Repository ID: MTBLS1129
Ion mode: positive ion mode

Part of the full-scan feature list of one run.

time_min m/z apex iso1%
7.33 439.238 5.0e4 23
7.33 319.195 1.4e4 20
7.33 508.433 1.4e4 32
7.33 189.130 1.1e4 37
7.33 206.107 1.1e4 22
7.33 423.261 1.0e4 39
7.33 456.227 7.7e3 24
7.33 548.404 7.2e3 44
7.34 536.408 5.0e4 -
7.34 393.228 7.2e3 -
7.35 427.288 1.2e4 -
7.35 482.325 9.4e3 -
7.35 558.388 9.1e3 50
7.35 443.252 7.5e3 -
7.37 603.531 6.9e3 -
7.37 326.305 1.7e4 18
7.37 344.261 9.8e3 20
7.38 552.329 1.5e4 29
7.39 225.911 6.4e3 -
7.40 361.234 1.2e4 -
7.40 305.248 8.5e3 19
7.40 184.985 8.1e3 -
7.40 399.769 1.4e4 25
7.41 735.417 3.1e4 37
7.41 496.340 2.9e4 21
7.41 518.319 6.5e3 25
7.41 217.104 6.5e3 -
7.43 158.027 2.2e4 -
7.43 514.327 1.1e4 -
7.43 538.386 3.4e4 24
7.43 494.357 9.2e3 26
7.44 279.092 1.8e4 -
7.44 560.375 1.5e4 -
7.44 381.300 7.6e3 -
7.45 435.181 9.2e3 26
7.46 830.565 5.9e4 41
7.46 351.217 4.2e4 30
7.46 329.577 4.1e4 25
7.46 778.535 3.7e4 38
7.46 828.548 3.3e4 40
7.46 293.227 2.9e4 23
7.46 727.567 2.6e4 28
7.46 752.520 2.3e4 39
7.46 781.554 2.2e4 -
7.46 782.851 1.7e4 -
7.46 754.535 1.6e4 32
7.46 536.407 1.3e4 -
7.46 540.343 1.3e4 26
7.46 766.570 1.1e4 29
7.46 717.414 9.6e3 52
7.46 744.593 9.5e3 -
7.46 269.227 9.4e3 -
7.46 215.179 9.1e3 -
7.46 128.062 8.1e3 -
7.46 247.170 7.8e3 -
7.46 115.053 7.5e3 -
7.46 245.154 7.2e3 -
7.46 558.388 7.2e3 -
7.47 768.581 1.8e4 28
7.47 383.166 1.4e4 24
7.47 259.170 1.0e4 18
7.47 283.206 6.6e3 -
7.47 389.179 6.5e3 -
7.48 480.346 2.9e4 21
7.48 584.405 1.4e4 30
7.48 522.353 8.3e3 -
7.48 305.248 1.8e4 19
7.49 562.420 4.4e4 27
7.49 562.425 4.3e4 28
7.50 491.276 1.9e4 -
7.50 504.345 6.4e3 25
7.51 84.959 1.3e4 -
7.51 214.091 4.1e4 12
7.51 343.287 2.0e4 12
7.52 256.263 3.3e4 18
7.53 279.096 2.0e4 -
7.53 403.282 1.2e4 20
7.53 427.301 7.5e3 -
7.53 289.254 6.3e3 -
7.54 381.300 2.5e4 24
7.54 279.092 2.3e4 -
7.54 237.222 4.2e4 15
7.54 219.210 1.3e4 18
7.54 352.178 1.2e4 23
7.54 311.153 1.1e4 29
7.54 385.347 7.9e3 26
7.54 255.235 6.2e3 -
7.56 735.675 1.3e4 -
7.56 719.910 6.7e4 23
7.56 720.042 4.6e4 54
7.56 368.199 2.1e4 40
7.56 455.181 2.1e4 23
7.56 714.737 1.7e4 -
7.56 473.416 1.3e4 -
7.56 159.076 1.3e4 -
7.56 721.190 1.3e4 -
7.56 377.185 1.2e4 47
7.56 325.140 6.8e3 -
7.56 753.364 6.4e3 45
7.56 529.256 6.4e3 -
7.57 741.405 5.0e4 -
7.58 510.452 5.2e4 27
7.58 703.849 1.2e4 -
7.58 733.381 3.8e4 44
7.58 327.217 3.1e4 34
7.58 746.597 2.9e4 -
7.58 669.418 1.8e4 39
7.58 717.683 1.6e4 -
7.58 603.535 1.5e4 37
7.58 605.551 1.5e4 40
7.58 203.179 1.1e4 -
7.58 223.167 1.0e4 -
7.58 185.132 8.7e3 -
7.58 729.584 7.7e3 -
7.58 563.268 7.1e3 -
7.58 189.126 6.9e3 -
7.58 816.581 6.4e3 -
7.58 175.148 6.3e3 -
7.59 782.851 6.4e4 7
7.59 752.522 5.2e4 -
7.59 768.581 4.8e4 35
7.59 235.169 4.4e4 17
7.59 754.533 4.1e4 31
7.59 259.170 3.4e4 18
7.59 766.569 3.0e4 33
7.59 118.065 2.7e4 -
7.59 730.538 2.7e4 -
7.59 207.138 2.4e4 12
7.59 812.607 2.3e4 -
7.59 794.594 2.2e4 -
7.59 790.563 2.0e4 35
7.59 854.565 1.7e4 -
7.59 723.498 1.5e4 -
7.59 687.390 1.5e4 46
7.59 808.873 1.4e4 -
7.59 835.602 1.4e4 -
7.59 627.535 1.3e4 48
7.59 217.158 1.3e4 -
7.59 245.227 1.2e4 21
7.59 128.062 1.2e4 -
7.59 517.292 1.1e4 -
7.59 223.170 1.1e4 -
7.59 249.185 1.1e4 -
7.59 115.054 1.0e4 -
7.59 802.535 1.0e4 -
7.59 131.085 1.0e4 -
7.59 577.519 1.0e4 38
7.59 725.830 9.2e3 -
7.59 177.164 9.1e3 -
7.59 171.116 8.7e3 -
7.59 633.517 8.1e3 39
7.59 135.116 8.1e3 -
7.59 813.683 7.5e3 -
7.59 346.272 7.4e3 -
7.59 793.558 6.9e3 -
7.59 857.581 6.7e3 75
7.59 872.539 6.6e3 42
7.59 121.101 6.6e3 -
7.59 191.179 6.4e3 -
7.59 193.122 6.4e3 -
7.59 145.101 6.3e3 -
7.59 91.054 6.2e3 -
7.59 167.107 6.2e3 -
7.59 755.371 6.2e3 34
7.59 270.279 3.9e4 19
7.59 734.567 2.4e4 -
7.59 359.166 2.1e4 18
7.59 796.598 1.3e4 -
7.59 772.615 1.3e4 38
7.59 876.572 1.0e4 44
7.59 814.636 8.8e3 44
7.59 289.243 8.1e3 -
7.59 365.167 8.1e3 -
7.59 411.181 8.0e3 29
7.59 209.152 7.8e3 -
7.59 770.612 7.6e3 41
7.59 236.171 7.1e3 -
7.59 427.302 6.6e3 -
7.59 763.606 6.3e3 -
7.60 760.867 2.8e4 -
7.60 850.553 2.5e4 38
7.60 747.600 1.1e4 -
7.60 745.594 7.9e3 -
7.60 731.528 7.3e3 -
7.60 427.308 6.4e3 -
7.60 700.519 6.3e3 -
7.60 480.346 4.8e4 24
7.60 502.330 8.6e3 21
7.61 282.281 4.0e4 18
7.61 261.130 6.5e3 -
7.62 425.288 1.1e4 28
7.62 482.356 7.5e3 27
7.62 368.426 5.5e4 24
7.63 544.377 1.4e4 37
7.63 482.365 7.2e3 -
7.63 510.355 6.2e3 -
7.64 407.316 8.5e3 27
7.66 387.183 3.6e4 22
7.66 369.212 2.7e4 20
7.66 552.405 6.9e3 -
7.67 375.228 3.2e4 19
7.67 506.362 7.1e3 31
7.68 645.292 6.2e3 34
7.68 583.325 2.3e4 27
7.68 565.312 1.3e4 -
7.68 259.242 1.1e4 -
7.68 574.385 1.0e4 28
7.68 747.605 1.0e4 -
7.68 588.440 9.0e3 -
7.68 546.488 8.4e3 36
7.68 344.244 8.4e3 -
7.68 163.148 7.9e3 -
7.68 729.583 7.8e3 -
7.68 610.416 7.5e3 -
7.69 281.247 4.6e4 -
7.69 798.541 3.4e4 25
7.69 808.873 3.4e4 4
7.69 319.195 3.0e4 18
7.69 812.574 2.8e4 -
7.69 856.579 2.5e4 36
7.69 854.564 2.4e4 41
7.69 723.498 2.3e4 -
7.69 783.074 2.2e4 -
7.69 666.483 1.9e4 36
7.69 802.536 1.9e4 -
7.69 724.518 1.8e4 -
7.69 175.149 1.4e4 14
7.69 603.534 1.2e4 -
7.69 161.132 1.1e4 -
7.69 189.164 1.1e4 -
7.69 846.534 9.8e3 37
7.69 343.788 9.5e3 -
7.69 639.390 9.0e3 38
7.69 814.567 8.9e3 -
7.69 764.546 8.7e3 44
7.69 193.159 8.5e3 -
7.69 147.116 8.5e3 -
7.69 149.133 8.5e3 -
7.69 700.491 8.5e3 -
7.69 465.239 8.5e3 -
7.69 133.100 8.0e3 -
7.69 179.143 7.9e3 -
7.69 360.222 7.5e3 -
7.69 546.360 6.8e3 -
7.69 437.192 6.7e3 -
7.69 754.535 6.9e4 30
7.69 834.597 5.4e4 33
7.69 766.567 4.9e4 40
7.69 850.552 4.3e4 38
7.69 725.830 3.3e4 7
7.69 794.593 3.2e4 24
7.69 741.537 2.5e4 -
7.69 836.610 2.0e4 35
7.69 335.165 1.9e4 20
7.69 804.839 1.8e4 -
7.69 279.096 1.7e4 -
7.69 792.568 1.5e4 -
7.69 413.267 1.5e4 23
7.69 742.549 1.4e4 32
7.69 824.556 1.4e4 -
7.69 361.235 1.4e4 -
7.69 748.527 1.3e4 -
7.69 793.555 1.2e4 -
7.69 749.519 1.1e4 -
7.69 745.479 9.1e3 -
7.69 813.561 8.5e3 -
7.69 816.581 8.4e3 29
7.69 465.233 8.3e3 -
7.69 771.499 8.1e3 -
7.69 207.174 8.0e3 -
7.69 341.162 7.1e3 -
7.69 393.198 6.4e3 -
7.69 898.551 6.4e3 37
7.69 221.227 6.3e3 -
7.70 623.318 3.3e4 26
7.70 325.212 2.0e4 20
7.70 876.569 1.6e4 38
7.70 872.539 1.5e4 39
7.70 740.550 9.9e3 -
7.70 536.375 9.3e3 -
7.70 707.382 9.1e3 -
7.70 301.076 8.6e3 21
7.71 645.299 6.2e3 -
7.71 494.318 7.9e3 -
7.72 357.302 4.6e4 20
7.72 265.253 3.4e4 16
7.72 247.241 1.1e4 21
7.72 537.341 2.7e4 -
7.72 282.277 7.1e3 -
7.73 407.316 1.7e4 25
7.73 429.300 1.4e4 27
7.73 415.235 8.7e3 -
7.74 353.267 1.0e4 -
7.74 185.115 8.3e3 -
7.74 354.282 6.7e3 -
7.76 672.523 7.5e3 34
7.77 728.566 7.5e3 -
7.78 628.500 1.1e4 34
7.78 893.557 8.0e3 -
7.78 354.288 6.2e3 -
7.79 532.357 5.4e4 -
7.79 492.346 1.5e4 -
7.79 533.342 1.3e4 -
7.79 369.343 1.1e4 -
7.79 554.321 1.1e4 24
7.79 283.223 6.7e4 9
7.79 210.127 1.3e4 16
7.79 369.337 1.1e4 25
7.79 229.139 7.2e3 -
7.80 584.472 1.2e4 29
7.80 427.304 6.7e3 -
7.80 256.263 6.6e3 -
7.81 331.265 5.0e4 21
7.81 387.183 1.1e4 -
7.81 313.255 6.5e3 -
7.82 375.229 2.4e4 -
7.82 538.486 6.2e3 34
7.82 540.448 1.3e4 33
7.82 441.252 9.5e3 27
7.82 513.508 6.6e3 -
7.83 357.302 7.6e4 18
7.83 265.253 4.9e4 19
7.83 379.283 4.1e4 18
7.83 247.244 1.7e4 21
7.83 545.402 6.5e3 39
7.83 515.314 6.4e3 -
7.83 537.364 5.0e4 -
7.83 518.361 1.1e4 29
7.83 580.335 9.8e3 -
7.83 395.351 9.4e3 26
7.84 496.420 1.1e4 26
7.84 501.375 1.1e4 29
7.84 104.107 8.1e3 -
7.85 578.420 7.5e4 24
7.85 600.401 4.3e4 28
7.85 579.420 1.8e4 -
7.85 289.254 1.6e4 21
7.85 199.188 9.3e3 -
7.85 363.182 5.6e4 21
7.85 351.227 1.5e4 19
7.85 289.250 1.4e4 -
7.85 345.211 8.2e3 20
7.87 457.349 1.2e4 32
7.87 796.590 6.5e3 -
7.87 198.185 7.4e4 -
7.87 559.135 4.8e4 48
7.87 371.102 3.6e4 32
7.87 355.070 3.3e4 30
7.87 197.173 2.2e4 -
7.88 559.130 5.2e4 44
7.88 194.154 1.6e4 -
7.89 91.505 1.5e4 -
7.89 664.462 2.5e4 -
7.89 867.541 2.0e4 42
7.89 533.387 1.2e4 20
7.90 100.957 7.0e3 -
7.90 90.508 4.1e4 -
7.90 488.358 3.1e4 -
7.90 98.962 1.6e4 -
7.90 165.990 1.0e4 -
7.91 143.959 8.9e3 -
7.91 141.984 3.6e4 -
7.92 99.513 1.2e4 -
7.92 532.384 4.6e4 -
7.92 444.332 1.8e4 -
7.92 889.525 1.1e4 -
7.93 893.557 8.6e3 -
7.93 565.365 2.8e4 25
7.94 140.996 1.3e4 -
7.94 328.319 1.2e4 -
7.94 261.130 6.6e3 -
7.95 279.092 2.2e4 -
7.95 562.387 1.2e4 29
7.95 428.334 6.8e3 -
7.96 620.437 3.8e4 -
7.96 184.986 1.6e4 -
7.96 472.364 6.2e3 -
7.96 604.435 1.0e4 40
7.98 538.330 1.9e4 23
7.98 494.589 1.5e4 -
7.98 621.439 1.2e4 -
8.00 735.587 6.2e3 -
8.01 125.986 2.9e4 -
8.01 280.099 8.7e3 -
8.01 310.311 8.7e3 -
8.01 366.376 7.0e3 -
8.01 377.244 2.9e4 22
8.01 387.199 6.3e3 -
8.02 389.200 3.9e4 19
8.02 518.358 3.0e4 23
8.02 564.340 1.1e4 41
8.02 562.415 9.4e3 -
8.02 520.612 7.0e3 -
8.02 496.375 5.9e4 22
8.03 812.607 1.4e4 -
8.03 184.074 2.9e4 -
8.04 489.362 7.8e3 -
8.04 538.424 3.7e4 28
8.04 229.143 8.2e3 -
8.05 540.534 1.6e4 37
